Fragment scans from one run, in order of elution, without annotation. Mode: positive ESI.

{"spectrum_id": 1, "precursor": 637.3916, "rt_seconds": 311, "mz": [89.0645, 120.0911, 207.1015, 211.0955, 227.1241, 265.1663, 323.2202, 333.2007, 535.2689, 621.3463, 634.3639, 634.3926, 635.3499, 637.3864], "int": [94, 75, 91, 98, 77, 77, 87, 115, 112, 110, 89, 91, 435, 999]}

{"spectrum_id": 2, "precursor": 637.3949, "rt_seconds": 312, "mz": [133.0962, 143.0876, 251.1297, 309.1604, 321.2034, 332.1748, 333.2034, 335.2118, 357.1585, 438.2182, 599.3015, 634.3593, 635.3385, 637.3910], "int": [129, 132, 135, 132, 156, 129, 379, 180, 142, 132, 142, 474, 532, 999]}

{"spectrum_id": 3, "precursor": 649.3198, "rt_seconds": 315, "mz": [333.2045, 335.1661, 335.2194, 337.1058, 337.1848, 337.2341, 357.1467, 367.2091, 611.3247, 645.4089, 646.3890, 647.3209, 647.3876, 649.3199], "int": [42, 45, 153, 36, 28, 52, 59, 40, 25, 24, 51, 57, 118, 999]}

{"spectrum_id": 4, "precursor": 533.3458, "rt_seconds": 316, "mz": [149.1308, 195.1772, 218.1318, 291.2115, 318.1647, 338.1691, 350.2146, 405.1638, 443.2969, 530.1978, 531.2620, 531.3006, 531.3617, 533.3434], "int": [42, 46, 53, 48, 70, 43, 43, 82, 47, 44, 56, 105, 175, 999]}

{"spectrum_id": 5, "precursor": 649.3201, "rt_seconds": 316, "mz": [123.0420, 131.0881, 189.1620, 335.2231, 358.1576, 362.1138, 370.2306, 393.1839, 476.2738, 611.3339, 646.4160, 647.3481, 647.4047, 649.3227], "int": [137, 114, 114, 181, 131, 134, 119, 131, 134, 122, 122, 204, 387, 999]}

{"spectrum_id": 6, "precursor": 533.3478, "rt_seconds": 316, "mz": [109.0996, 173.1081, 245.0667, 275.1194, 276.1370, 305.2045, 358.2342, 409.1544, 487.2975, 530.3515, 531.2518, 531.2877, 531.3653, 533.3450], "int": [40, 28, 31, 33, 45, 33, 27, 36, 28, 30, 59, 143, 219, 999]}

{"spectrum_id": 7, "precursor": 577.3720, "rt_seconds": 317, "mz": [125.0962, 171.1080, 219.1349, 250.1564, 251.1272, 393.2112, 542.3273, 557.3363, 574.2621, 574.3501, 575.2534, 575.3222, 575.3599, 577.3710], "int": [59, 35, 35, 33, 40, 50, 49, 36, 33, 51, 35, 60, 132, 999]}

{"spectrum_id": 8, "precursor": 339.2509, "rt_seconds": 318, "mz": [93.0630, 107.0907, 123.1166, 217.1159, 219.1134, 221.1397, 254.1662, 274.1718, 277.2292, 285.2220, 325.1006, 337.1770, 337.2337, 339.2521], "int": [30, 30, 32, 37, 30, 30, 40, 31, 32, 30, 32, 66, 164, 999]}

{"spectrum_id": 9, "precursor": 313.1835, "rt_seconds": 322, "mz": [91.0566, 95.0852, 141.1212, 171.0102, 189.1055, 199.0413, 247.2121, 277.2102, 279.2362, 293.2126, 296.2371, 311.2111, 311.2607, 313.1842], "int": [474, 456, 379, 344, 413, 353, 327, 465, 474, 715, 439, 413, 482, 999]}

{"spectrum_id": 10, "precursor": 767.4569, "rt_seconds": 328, "mz": [139.1098, 291.1898, 437.2099, 461.2699, 478.3285, 511.3423, 556.3585, 579.3427, 749.4395, 763.4294, 764.4228, 765.3689, 765.4391, 767.4534], "int": [59, 63, 79, 100, 54, 99, 53, 99, 97, 54, 61, 54, 230, 999]}

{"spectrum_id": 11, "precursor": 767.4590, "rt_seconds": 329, "mz": [125.0586, 227.1264, 251.1226, 339.1407, 355.7192, 377.1393, 381.1497, 425.3667, 457.2743, 665.3826, 764.4223, 765.4037, 765.4650, 767.4605], "int": [102, 79, 68, 74, 72, 66, 85, 83, 74, 96, 106, 149, 130, 999]}

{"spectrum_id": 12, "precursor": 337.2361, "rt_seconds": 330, "mz": [89.0578, 93.0707, 138.1025, 179.1048, 181.0878, 195.0970, 221.1167, 278.2507, 319.1295, 329.2344, 335.1097, 335.1822, 335.2232, 337.2366], "int": [64, 53, 51, 74, 69, 48, 45, 48, 46, 53, 59, 61, 75, 999]}

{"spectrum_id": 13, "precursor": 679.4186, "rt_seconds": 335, "mz": [329.2067, 351.1944, 367.1770, 371.1578, 371.1796, 439.2857, 484.3140, 491.3122, 640.4235, 665.3660, 677.3485, 677.3806, 677.4239, 679.4101], "int": [148, 187, 109, 166, 114, 109, 133, 177, 120, 112, 146, 164, 135, 999]}

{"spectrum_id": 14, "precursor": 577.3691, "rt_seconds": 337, "mz": [89.0628, 151.1190, 163.1100, 176.1039, 217.1559, 227.1206, 233.1473, 335.2211, 347.2307, 391.2086, 560.3852, 575.3137, 575.3528, 577.3660], "int": [149, 124, 107, 93, 104, 121, 104, 129, 101, 107, 96, 332, 470, 999]}

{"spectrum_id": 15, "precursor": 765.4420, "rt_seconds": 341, "mz": [125.0940, 145.0621, 175.0913, 319.2189, 415.2421, 419.2611, 437.2181, 451.2506, 487.2737, 505.3457, 577.3242, 762.4497, 763.4069, 765.4399], "int": [123, 107, 144, 107, 156, 104, 141, 107, 113, 110, 172, 147, 254, 999]}

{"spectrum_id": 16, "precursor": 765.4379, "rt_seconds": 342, "mz": [111.0452, 227.1205, 411.1939, 423.2199, 443.3598, 575.3143, 577.3360, 745.3354, 745.3661, 762.4365, 763.3687, 763.4252, 763.5005, 765.4295], "int": [92, 94, 87, 97, 102, 119, 119, 87, 92, 94, 124, 199, 152, 999]}

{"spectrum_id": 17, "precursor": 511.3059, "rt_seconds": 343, "mz": [117.0928, 144.0735, 163.1120, 179.0880, 206.1190, 358.2160, 373.1422, 421.1772, 429.3163, 437.3470, 452.1961, 509.2843, 509.3331, 511.3037], "int": [70, 72, 94, 64, 74, 76, 64, 66, 85, 87, 81, 104, 127, 999]}

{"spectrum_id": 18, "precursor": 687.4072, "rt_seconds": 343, "mz": [137.1161, 147.1161, 157.0922, 167.1070, 197.1266, 206.0533, 215.1824, 236.1245, 341.2033, 385.1808, 497.3048, 662.2391, 685.4132, 687.4092], "int": [63, 97, 70, 69, 67, 65, 70, 76, 83, 74, 70, 65, 104, 999]}

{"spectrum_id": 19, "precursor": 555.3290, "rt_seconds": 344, "mz": [95.0873, 109.0978, 119.0789, 133.0846, 139.0740, 159.0806, 195.1175, 245.1395, 347.1577, 376.1725, 402.2257, 538.3147, 553.3095, 555.3303], "int": [66, 141, 67, 119, 66, 95, 73, 81, 73, 77, 89, 91, 165, 999]}

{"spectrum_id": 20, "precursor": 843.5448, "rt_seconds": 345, "mz": [133.0856, 151.1517, 249.1575, 279.2280, 378.2183, 393.2231, 564.3937, 839.5080, 839.5914, 840.4799, 840.5558, 840.5983, 841.4941, 843.5423], "int": [17, 18, 17, 25, 21, 19, 18, 34, 25, 17, 24, 27, 26, 999]}

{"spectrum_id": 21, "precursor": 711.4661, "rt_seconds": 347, "mz": [128.1131, 133.0863, 149.1270, 253.2138, 371.1523, 385.2630, 523.3576, 537.8424, 659.4114, 708.4412, 708.4807, 709.3977, 709.4435, 711.4653], "int": [17, 20, 17, 18, 20, 22, 18, 19, 20, 36, 28, 36, 48, 999]}

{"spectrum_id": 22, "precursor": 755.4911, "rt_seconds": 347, "mz": [113.0826, 369.2135, 391.2014, 401.1829, 419.1859, 423.3179, 519.3809, 751.4562, 751.5352, 752.3892, 752.4744, 752.5532, 753.4573, 755.4915], "int": [21, 21, 24, 36, 24, 22, 25, 35, 28, 23, 70, 27, 65, 999]}

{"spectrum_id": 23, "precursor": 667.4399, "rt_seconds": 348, "mz": [202.0865, 247.2458, 279.2341, 327.1985, 341.2151, 345.2059, 359.2089, 401.2133, 434.2719, 445.2690, 651.3848, 664.3491, 665.4092, 667.4395], "int": [20, 19, 18, 21, 18, 22, 22, 18, 16, 16, 18, 26, 37, 999]}

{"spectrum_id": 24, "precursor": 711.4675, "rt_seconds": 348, "mz": [125.0989, 173.0939, 211.1604, 253.1906, 328.2245, 371.1608, 385.1790, 503.3554, 691.4294, 691.4667, 708.4325, 709.4037, 709.4495, 711.4644], "int": [27, 26, 26, 30, 26, 99, 33, 26, 45, 27, 108, 62, 79, 999]}

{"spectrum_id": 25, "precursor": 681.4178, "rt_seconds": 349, "mz": [83.0843, 167.1107, 323.2069, 339.2464, 341.2152, 351.1763, 359.2265, 374.1153, 385.1729, 647.3999, 678.3959, 679.3568, 679.3931, 681.4116], "int": [80, 85, 116, 120, 218, 98, 174, 85, 127, 174, 140, 125, 234, 999]}

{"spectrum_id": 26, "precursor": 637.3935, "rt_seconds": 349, "mz": [123.1170, 137.1356, 142.0820, 154.0829, 208.1181, 227.1221, 249.2291, 300.2919, 453.2491, 454.3525, 455.3645, 473.3269, 635.3837, 637.3910], "int": [115, 132, 98, 93, 88, 105, 86, 86, 137, 208, 110, 91, 193, 999]}

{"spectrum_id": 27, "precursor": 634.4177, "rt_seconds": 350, "mz": [142.0856, 154.0855, 155.0951, 172.0985, 424.3381, 436.3453, 454.3521, 455.3546, 472.3674, 603.4402, 616.4137, 631.3750, 631.8849, 632.3987], "int": [232, 551, 104, 88, 84, 52, 999, 226, 197, 49, 189, 148, 74, 61]}

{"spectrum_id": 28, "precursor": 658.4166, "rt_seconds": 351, "mz": [166.0878, 225.1912, 247.1450, 253.1943, 333.2157, 361.2104, 432.2850, 435.3056, 559.3286, 559.3559, 630.4256, 641.4411, 656.4060, 658.4204], "int": [160, 181, 169, 213, 221, 213, 379, 172, 154, 239, 248, 163, 629, 999]}

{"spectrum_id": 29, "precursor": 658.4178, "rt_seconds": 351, "mz": [120.0787, 219.1476, 333.2178, 361.2123, 432.2852, 460.2775, 511.3470, 514.3258, 531.3600, 532.3512, 630.4169, 655.4171, 656.4014, 658.4166], "int": [72, 67, 127, 125, 152, 62, 83, 85, 65, 64, 120, 59, 263, 999]}

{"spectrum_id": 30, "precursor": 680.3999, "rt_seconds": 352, "mz": [227.1220, 341.2119, 343.2206, 348.1903, 359.2271, 365.1989, 385.1864, 434.2560, 447.2562, 448.2491, 594.3278, 677.3763, 677.4085, 680.4025], "int": [46, 67, 39, 46, 179, 41, 46, 38, 71, 46, 86, 47, 64, 999]}

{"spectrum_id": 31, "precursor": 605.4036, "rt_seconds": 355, "mz": [155.0898, 225.1644, 267.1648, 351.2227, 407.3276, 425.3375, 426.3464, 427.3523, 437.2950, 443.3594, 586.3318, 602.3893, 603.3116, 605.3987], "int": [80, 92, 103, 95, 199, 999, 367, 130, 90, 88, 84, 101, 105, 636]}

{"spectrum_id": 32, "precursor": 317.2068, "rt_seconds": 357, "mz": [109.1013, 127.0255, 137.0956, 145.0992, 147.1171, 151.1504, 173.0958, 210.9694, 234.1019, 239.1839, 245.1053, 245.1501, 255.2135, 317.2059], "int": [124, 87, 90, 100, 87, 94, 84, 94, 97, 90, 87, 134, 90, 999]}

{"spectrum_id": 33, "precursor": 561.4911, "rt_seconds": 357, "mz": [123.0793, 135.1172, 149.1304, 153.0901, 159.1204, 185.0944, 219.1695, 223.1699, 307.2658, 435.3449, 503.3066, 527.3491, 559.3246, 561.4873], "int": [60, 57, 53, 44, 41, 41, 58, 56, 68, 46, 48, 41, 68, 999]}

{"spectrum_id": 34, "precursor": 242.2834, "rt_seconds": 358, "mz": [85.1019, 95.0849, 119.0840, 125.0600, 149.0948, 181.1192, 183.1392, 205.1872, 223.1247, 231.1335, 242.2854], "int": [63, 43, 31, 51, 45, 51, 57, 51, 57, 71, 999]}

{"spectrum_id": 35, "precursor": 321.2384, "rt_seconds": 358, "mz": [93.0692, 109.0630, 135.0771, 135.1159, 139.1119, 205.1728, 207.1448, 252.0982, 273.1351, 282.0948, 292.1535, 300.1519, 319.2227, 321.2390], "int": [74, 87, 100, 106, 77, 64, 77, 87, 68, 77, 77, 122, 197, 999]}

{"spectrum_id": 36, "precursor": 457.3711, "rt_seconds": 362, "mz": [121.0990, 135.0817, 135.1186, 153.0924, 161.1297, 175.1495, 245.1824, 415.1872, 423.3304, 433.1893, 441.3452, 455.2293, 455.3128, 455.3546], "int": [456, 534, 429, 429, 420, 420, 534, 604, 534, 946, 622, 464, 456, 999]}

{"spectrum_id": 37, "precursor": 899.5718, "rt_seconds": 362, "mz": [133.0820, 165.0879, 177.1178, 343.2337, 499.3664, 559.2178, 601.3267, 895.5334, 895.6057, 896.5318, 896.5568, 897.4984, 897.6028, 899.5640], "int": [82, 141, 77, 82, 79, 84, 104, 129, 89, 107, 117, 179, 107, 999]}

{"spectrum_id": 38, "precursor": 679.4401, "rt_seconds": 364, "mz": [133.0849, 161.1203, 201.0966, 273.2167, 319.1946, 337.2024, 341.2229, 359.2216, 385.1816, 672.5867, 676.7928, 677.3913, 677.4318, 679.4407], "int": [52, 52, 42, 40, 73, 103, 88, 51, 86, 35, 35, 71, 124, 999]}

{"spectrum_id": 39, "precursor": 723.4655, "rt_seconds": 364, "mz": [89.0585, 189.1135, 313.1763, 343.2296, 361.2063, 385.1870, 393.2597, 427.2021, 435.1914, 539.2958, 719.4336, 721.4146, 721.4810, 723.4645], "int": [61, 46, 32, 32, 39, 54, 34, 32, 34, 41, 37, 132, 110, 999]}

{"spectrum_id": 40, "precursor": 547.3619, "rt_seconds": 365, "mz": [89.0583, 155.1003, 227.1295, 247.1078, 251.0919, 267.1681, 319.2212, 369.2302, 388.2991, 513.3432, 527.3920, 544.3379, 545.3378, 547.3606], "int": [20, 28, 23, 22, 21, 20, 29, 26, 23, 37, 35, 35, 109, 999]}

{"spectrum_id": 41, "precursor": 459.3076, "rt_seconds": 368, "mz": [127.1115, 155.1438, 197.1346, 203.1451, 278.0149, 415.1852, 433.1968, 439.3543, 441.2862, 441.3327, 441.3782, 457.2975, 457.3665, 459.3090], "int": [52, 46, 53, 67, 57, 148, 151, 44, 44, 63, 68, 49, 314, 999]}

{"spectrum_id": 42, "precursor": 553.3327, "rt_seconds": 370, "mz": [133.0815, 147.1193, 207.1756, 307.1607, 319.2308, 357.7318, 371.2129, 382.2176, 407.2113, 408.2582, 505.2896, 537.3493, 550.3232, 551.3588], "int": [371, 505, 361, 330, 463, 340, 495, 721, 433, 381, 392, 381, 855, 999]}

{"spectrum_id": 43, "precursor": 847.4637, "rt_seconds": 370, "mz": [107.0566, 122.1038, 183.0669, 184.0732, 347.0886, 429.1729, 551.3181, 591.2261, 687.4212, 843.4901, 844.5598, 845.4890, 845.5275, 847.4691], "int": [67, 58, 67, 123, 60, 118, 79, 77, 74, 74, 79, 75, 103, 999]}

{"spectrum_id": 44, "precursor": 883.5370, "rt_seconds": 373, "mz": [95.0833, 165.1411, 227.1222, 239.1242, 269.1725, 387.2865, 501.3332, 511.3294, 587.3167, 879.5557, 879.6077, 880.5555, 881.5527, 883.5408], "int": [43, 47, 44, 41, 43, 43, 43, 51, 68, 64, 59, 61, 109, 999]}

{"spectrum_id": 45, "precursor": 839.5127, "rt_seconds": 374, "mz": [149.0989, 160.0860, 327.1935, 507.2716, 541.3020, 543.2972, 543.3259, 545.3433, 835.4797, 835.5573, 836.5635, 837.4868, 837.5436, 839.5172], "int": [58, 61, 59, 59, 109, 59, 70, 119, 65, 90, 59, 123, 75, 999]}

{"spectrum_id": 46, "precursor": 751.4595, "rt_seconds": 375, "mz": [89.0619, 227.1251, 297.2366, 319.2269, 453.3030, 454.2941, 455.3004, 457.2932, 747.4649, 748.4070, 748.4620, 749.4380, 749.4909, 751.4590], "int": [36, 34, 56, 48, 48, 54, 34, 34, 32, 39, 45, 215, 85, 999]}

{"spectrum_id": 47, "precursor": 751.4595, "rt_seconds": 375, "mz": [163.0725, 221.1362, 227.1323, 319.2341, 449.1966, 453.3228, 454.2982, 455.3074, 457.2979, 747.4716, 748.4412, 749.4416, 749.5046, 751.4579], "int": [43, 31, 38, 43, 36, 112, 69, 67, 37, 30, 85, 290, 51, 999]}

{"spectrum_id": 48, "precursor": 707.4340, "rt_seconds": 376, "mz": [320.1931, 329.1826, 407.2693, 408.2487, 409.2594, 414.2588, 415.2271, 495.2527, 691.4536, 703.3789, 704.4755, 705.4135, 705.4577, 707.4318], "int": [32, 38, 34, 34, 56, 37, 31, 30, 39, 40, 56, 128, 60, 999]}

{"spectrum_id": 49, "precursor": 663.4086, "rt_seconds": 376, "mz": [89.0609, 133.0860, 184.0744, 319.2261, 320.2339, 363.2133, 365.2029, 365.2737, 368.2708, 469.2830, 660.4036, 660.4350, 661.4182, 663.4107], "int": [43, 57, 36, 32, 26, 22, 54, 31, 25, 29, 23, 27, 72, 999]}

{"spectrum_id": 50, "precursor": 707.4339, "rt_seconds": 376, "mz": [83.0493, 184.0824, 319.2260, 382.2424, 408.3005, 496.2666, 607.3651, 663.4142, 669.4468, 690.4348, 705.3706, 705.4203, 705.4708, 707.4359], "int": [35, 35, 32, 32, 43, 39, 35, 45, 31, 55, 39, 56, 43, 999]}

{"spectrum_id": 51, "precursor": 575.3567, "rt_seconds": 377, "mz": [80.0590, 121.0645, 133.0988, 141.0612, 196.1503, 315.1961, 319.2140, 347.1689, 544.8480, 557.3778, 558.3763, 573.3373, 573.3812, 575.3557], "int": [23, 20, 37, 25, 21, 22, 20, 21, 21, 33, 21, 57, 47, 999]}

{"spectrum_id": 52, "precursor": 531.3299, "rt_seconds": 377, "mz": [169.1284, 177.1451, 218.1579, 235.0947, 259.1441, 287.1947, 301.6861, 319.2197, 413.2674, 487.3244, 528.3345, 529.3186, 529.3597, 531.3300], "int": [14, 13, 14, 14, 16, 13, 15, 19, 19, 24, 15, 20, 81, 999]}

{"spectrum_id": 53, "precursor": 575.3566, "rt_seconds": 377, "mz": [89.0603, 129.0598, 131.0866, 183.1127, 233.1190, 281.1368, 319.2253, 329.2225, 383.1310, 405.2225, 572.3878, 573.3093, 573.4070, 575.3558], "int": [19, 17, 23, 21, 17, 27, 20, 18, 18, 20, 32, 48, 60, 999]}

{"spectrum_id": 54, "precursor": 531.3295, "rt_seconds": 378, "mz": [82.0742, 107.0370, 119.0518, 133.0742, 167.1447, 239.2258, 303.1483, 344.1559, 425.2602, 474.3373, 526.2975, 528.3244, 529.3518, 531.3273], "int": [14, 14, 15, 15, 14, 14, 18, 15, 15, 23, 15, 34, 59, 999]}

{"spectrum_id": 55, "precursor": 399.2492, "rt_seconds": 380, "mz": [93.0710, 133.1002, 173.0952, 176.0694, 179.0712, 179.1109, 215.1419, 293.2111, 341.2628, 381.2524, 397.2833, 397.3121, 397.3391, 399.2504], "int": [25, 42, 32, 33, 29, 23, 26, 27, 32, 24, 33, 46, 48, 999]}

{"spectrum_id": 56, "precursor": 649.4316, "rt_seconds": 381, "mz": [89.0609, 175.1113, 184.0752, 239.2840, 265.8090, 319.2236, 320.2308, 351.1906, 630.9259, 646.3611, 646.3995, 647.3356, 647.4189, 649.4309], "int": [26, 37, 29, 23, 22, 94, 37, 25, 21, 25, 31, 39, 104, 999]}

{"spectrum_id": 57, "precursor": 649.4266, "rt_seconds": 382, "mz": [145.1034, 173.0838, 177.1109, 184.0743, 209.1298, 303.1419, 319.2286, 321.2338, 351.2003, 426.3539, 589.4235, 646.4017, 647.4186, 649.4285], "int": [20, 19, 23, 41, 18, 19, 35, 18, 27, 22, 21, 26, 69, 999]}

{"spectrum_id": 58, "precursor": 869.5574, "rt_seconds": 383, "mz": [111.1175, 200.1019, 205.1226, 213.1098, 221.1387, 429.2885, 430.3048, 531.3393, 839.7399, 866.5660, 866.6042, 867.4917, 867.5399, 869.5598], "int": [15, 15, 14, 13, 14, 23, 17, 18, 14, 15, 44, 17, 33, 999]}

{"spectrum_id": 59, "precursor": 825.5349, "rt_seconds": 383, "mz": [89.0627, 133.0851, 147.0807, 149.1364, 184.0685, 243.1028, 353.2156, 357.2072, 487.3376, 821.5792, 822.4964, 822.5682, 823.4849, 825.5333], "int": [14, 17, 17, 12, 13, 14, 12, 14, 14, 21, 16, 19, 16, 999]}

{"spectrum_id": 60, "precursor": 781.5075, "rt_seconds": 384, "mz": [133.0851, 227.1242, 352.2461, 401.3080, 429.2502, 429.3001, 481.2944, 482.3297, 777.4675, 777.5717, 778.4767, 778.5641, 779.4733, 781.5054], "int": [19, 10, 9, 10, 8, 14, 10, 13, 29, 25, 19, 10, 38, 999]}

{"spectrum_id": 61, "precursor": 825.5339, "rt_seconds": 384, "mz": [133.0873, 177.1080, 275.2060, 315.1808, 453.3067, 464.2624, 467.3538, 481.3079, 787.5457, 821.5613, 822.5163, 823.4853, 823.5368, 825.5323], "int": [18, 11, 11, 13, 11, 17, 14, 14, 12, 19, 13, 19, 14, 999]}

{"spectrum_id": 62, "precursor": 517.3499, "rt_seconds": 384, "mz": [81.0695, 107.0872, 133.0865, 133.1040, 161.1287, 206.1569, 321.2603, 355.2140, 443.3010, 475.3279, 514.3167, 514.9847, 515.3702, 517.3508], "int": [51, 29, 33, 42, 30, 32, 37, 37, 31, 37, 30, 30, 173, 999]}

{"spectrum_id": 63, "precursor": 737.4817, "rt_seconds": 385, "mz": [125.0973, 133.0838, 135.0794, 135.1173, 177.1085, 184.0733, 249.1224, 430.3029, 733.4452, 733.5070, 734.4167, 735.4473, 735.5366, 737.4807], "int": [13, 21, 10, 10, 15, 11, 10, 11, 19, 11, 44, 58, 15, 999]}

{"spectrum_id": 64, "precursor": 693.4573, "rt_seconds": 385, "mz": [80.0544, 133.0895, 135.0847, 145.0655, 177.1092, 199.0961, 423.2733, 637.3987, 674.4702, 675.4069, 690.3980, 691.4164, 691.4498, 693.4569], "int": [16, 30, 17, 17, 16, 17, 16, 18, 16, 17, 16, 40, 43, 999]}

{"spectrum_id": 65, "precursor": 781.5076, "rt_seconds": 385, "mz": [109.0996, 133.0843, 147.0788, 321.2356, 431.3061, 435.2369, 742.5253, 777.5488, 778.4692, 778.5618, 779.4167, 779.4865, 779.5570, 781.5078], "int": [13, 19, 14, 33, 15, 12, 15, 45, 13, 22, 17, 27, 21, 999]}

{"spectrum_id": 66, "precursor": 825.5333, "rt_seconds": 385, "mz": [89.0587, 101.0633, 184.0731, 219.1455, 293.2138, 525.3287, 811.5140, 821.5029, 821.5677, 822.5104, 823.4680, 823.5350, 823.5853, 825.5360], "int": [16, 14, 22, 16, 21, 18, 17, 20, 17, 31, 33, 40, 23, 999]}

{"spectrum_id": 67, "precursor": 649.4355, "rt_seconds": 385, "mz": [80.0273, 199.0925, 221.1432, 371.3104, 467.3160, 520.8096, 611.4651, 629.4561, 631.4180, 646.3953, 646.4410, 647.3400, 647.4105, 649.4295], "int": [15, 24, 19, 14, 15, 13, 13, 17, 17, 27, 22, 29, 164, 999]}

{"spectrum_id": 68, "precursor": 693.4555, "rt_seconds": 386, "mz": [133.0845, 177.1098, 184.0755, 199.0890, 221.1294, 308.1472, 393.2458, 425.2823, 676.4224, 690.4238, 690.4996, 691.3709, 691.4532, 693.4554], "int": [14, 16, 24, 10, 16, 10, 10, 14, 20, 14, 23, 10, 44, 999]}

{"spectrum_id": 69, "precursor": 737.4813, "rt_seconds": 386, "mz": [133.0849, 161.0970, 227.1245, 279.1752, 321.2321, 373.2265, 411.2422, 445.2915, 483.3642, 718.4677, 734.4645, 735.4341, 735.9695, 737.4814], "int": [17, 22, 16, 12, 15, 12, 12, 14, 14, 15, 31, 43, 16, 999]}

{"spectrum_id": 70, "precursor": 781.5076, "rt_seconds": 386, "mz": [87.0445, 321.2342, 321.2940, 342.3045, 371.2886, 481.3344, 509.3212, 777.4440, 777.5056, 777.5670, 778.5750, 779.3920, 779.4496, 781.5078], "int": [24, 19, 19, 18, 18, 23, 23, 23, 27, 22, 19, 44, 91, 999]}

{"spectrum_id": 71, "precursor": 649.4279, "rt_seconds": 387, "mz": [131.0749, 133.0836, 133.1012, 217.1522, 267.1631, 321.2399, 371.2918, 503.3435, 611.4429, 617.4009, 646.3565, 646.4854, 647.4116, 649.4291], "int": [9, 13, 9, 9, 7, 12, 8, 7, 10, 9, 10, 10, 100, 999]}

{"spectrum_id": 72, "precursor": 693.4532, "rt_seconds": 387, "mz": [159.1183, 163.1108, 184.0859, 366.2904, 383.2272, 407.3394, 492.2820, 605.3694, 674.9442, 686.5190, 690.3605, 690.4094, 691.4142, 693.4564], "int": [12, 17, 16, 19, 15, 15, 13, 12, 12, 13, 12, 16, 61, 999]}

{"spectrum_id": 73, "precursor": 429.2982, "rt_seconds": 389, "mz": [135.0783, 173.1271, 191.1070, 215.1681, 217.1584, 223.1441, 271.2199, 283.2370, 327.2650, 409.3028, 411.3543, 427.2883, 427.3557, 429.3003], "int": [28, 23, 22, 24, 23, 25, 23, 27, 23, 22, 49, 52, 55, 999]}

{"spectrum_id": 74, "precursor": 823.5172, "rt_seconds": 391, "mz": [131.0853, 184.0744, 265.0161, 397.2337, 464.3176, 507.3015, 601.3378, 789.5173, 819.4604, 819.5696, 820.4716, 821.4416, 821.5755, 823.5166], "int": [43, 60, 41, 39, 44, 36, 38, 37, 36, 37, 53, 56, 74, 999]}

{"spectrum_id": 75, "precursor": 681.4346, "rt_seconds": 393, "mz": [145.1041, 184.0756, 211.1670, 215.1403, 311.2906, 469.2534, 493.3322, 495.3362, 662.4227, 678.4185, 679.3625, 679.4247, 679.9179, 681.4346], "int": [16, 22, 17, 17, 16, 16, 61, 20, 17, 45, 28, 111, 20, 999]}

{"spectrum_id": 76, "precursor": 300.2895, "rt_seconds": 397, "mz": [81.0681, 95.0864, 97.0994, 111.1144, 123.1105, 127.1158, 133.0979, 175.1471, 245.2253, 278.1979, 282.2767, 283.2673, 284.2609, 300.2921], "int": [127, 124, 293, 144, 96, 115, 132, 129, 186, 104, 93, 180, 98, 999]}

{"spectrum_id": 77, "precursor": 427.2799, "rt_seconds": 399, "mz": [107.0852, 111.1182, 133.1000, 233.2249, 281.2175, 329.2781, 389.2930, 393.3461, 407.3187, 409.3384, 411.3623, 419.2667, 425.3172, 427.2832], "int": [14, 16, 21, 16, 15, 15, 25, 17, 20, 18, 28, 13, 26, 999]}

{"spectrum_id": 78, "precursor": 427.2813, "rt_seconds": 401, "mz": [105.0716, 133.1060, 173.0902, 175.1168, 187.1459, 359.3307, 395.3743, 407.3155, 408.3183, 409.3496, 410.3544, 411.3312, 425.3450, 427.2836], "int": [31, 30, 31, 37, 38, 31, 31, 58, 41, 37, 31, 37, 45, 999]}

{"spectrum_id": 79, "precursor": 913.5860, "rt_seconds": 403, "mz": [175.0749, 184.0740, 189.0875, 427.2881, 461.3293, 462.3231, 481.2907, 497.3201, 909.5383, 909.6586, 910.6351, 911.5082, 911.5706, 913.5833], "int": [42, 53, 55, 61, 56, 43, 46, 50, 43, 63, 54, 52, 68, 999]}

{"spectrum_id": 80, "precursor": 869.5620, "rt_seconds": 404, "mz": [89.0763, 133.0831, 157.0995, 381.3136, 391.1972, 400.2500, 416.3326, 433.3407, 473.3253, 537.3129, 565.3297, 726.9305, 867.5471, 869.5600], "int": [33, 38, 45, 36, 31, 35, 32, 46, 38, 31, 35, 30, 55, 999]}

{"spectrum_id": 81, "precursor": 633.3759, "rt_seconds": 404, "mz": [89.0601, 155.0691, 184.0752, 241.1839, 313.1331, 333.1669, 347.2552, 428.3407, 622.3749, 629.8701, 630.4088, 631.3597, 631.4054, 633.3721], "int": [129, 113, 167, 93, 104, 118, 124, 93, 111, 201, 158, 224, 332, 999]}

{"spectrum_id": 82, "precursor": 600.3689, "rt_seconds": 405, "mz": [131.0690, 133.0705, 133.0867, 161.0944, 166.0925, 188.0996, 189.1102, 199.1277, 323.2500, 597.3573, 597.4079, 597.8781, 598.3810, 600.3670], "int": [40, 45, 47, 63, 51, 56, 36, 36, 37, 180, 89, 137, 79, 999]}

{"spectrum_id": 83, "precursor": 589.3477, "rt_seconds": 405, "mz": [133.0836, 133.0952, 166.0892, 168.0907, 177.1147, 221.1396, 409.3498, 578.3527, 586.3388, 586.8405, 586.8654, 587.3481, 587.3887, 589.3443], "int": [117, 100, 62, 49, 77, 82, 131, 54, 123, 53, 69, 144, 72, 999]}

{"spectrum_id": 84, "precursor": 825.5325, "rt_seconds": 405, "mz": [133.0642, 184.0577, 347.2569, 447.8017, 474.3293, 484.3548, 493.3250, 593.3911, 821.5322, 822.4940, 822.5570, 823.5013, 823.5599, 825.5330], "int": [39, 60, 34, 37, 35, 39, 44, 31, 74, 41, 51, 54, 71, 999]}

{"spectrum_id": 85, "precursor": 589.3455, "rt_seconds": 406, "mz": [89.0610, 133.0847, 133.0988, 155.0951, 177.1091, 184.1098, 333.2066, 409.3489, 410.3536, 586.3434, 587.0447, 587.3605, 587.4009, 589.3438], "int": [49, 53, 55, 59, 75, 56, 56, 177, 53, 157, 52, 126, 133, 999]}

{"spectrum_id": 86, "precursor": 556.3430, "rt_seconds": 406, "mz": [133.0828, 133.1022, 159.0770, 177.1119, 188.1003, 232.1289, 349.2256, 397.2525, 517.3619, 518.3505, 553.3145, 553.3763, 554.3299, 556.3397], "int": [111, 79, 49, 109, 69, 141, 56, 46, 65, 49, 100, 64, 56, 999]}

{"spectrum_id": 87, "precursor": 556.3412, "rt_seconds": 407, "mz": [89.0604, 133.0872, 166.0881, 177.1127, 188.1012, 210.1172, 327.2103, 517.3491, 518.3797, 525.2806, 553.3248, 553.8283, 554.3270, 556.3401], "int": [50, 89, 67, 58, 57, 99, 59, 42, 49, 44, 161, 49, 84, 999]}

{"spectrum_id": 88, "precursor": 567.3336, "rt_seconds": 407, "mz": [80.0558, 133.0899, 135.0768, 155.1001, 177.1098, 210.1174, 232.1305, 525.2925, 556.3445, 556.8503, 564.3232, 564.8198, 565.3625, 567.3344], "int": [45, 52, 59, 47, 44, 47, 37, 36, 42, 74, 106, 41, 188, 999]}

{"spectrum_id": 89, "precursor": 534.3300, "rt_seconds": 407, "mz": [89.0594, 133.0850, 166.0934, 188.1045, 210.1134, 276.1589, 323.2390, 327.2715, 393.2124, 475.2958, 491.3133, 531.3646, 532.3508, 534.3293], "int": [87, 111, 65, 36, 34, 51, 49, 38, 36, 39, 33, 176, 88, 999]}

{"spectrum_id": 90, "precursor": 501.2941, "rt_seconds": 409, "mz": [87.0435, 117.0700, 133.0641, 135.0786, 166.0898, 485.3236, 490.8089, 498.2944, 498.3563, 498.7890, 499.2971, 499.3396, 499.3701, 501.2943], "int": [64, 42, 40, 43, 48, 51, 49, 73, 50, 50, 44, 54, 76, 999]}

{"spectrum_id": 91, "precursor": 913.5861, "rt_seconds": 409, "mz": [89.0573, 119.0830, 133.0840, 135.0791, 161.0935, 177.1141, 309.1877, 445.2999, 485.3107, 497.3147, 909.5311, 909.6230, 909.6870, 913.5838], "int": [20, 13, 35, 14, 14, 12, 12, 11, 12, 12, 12, 26, 11, 999]}
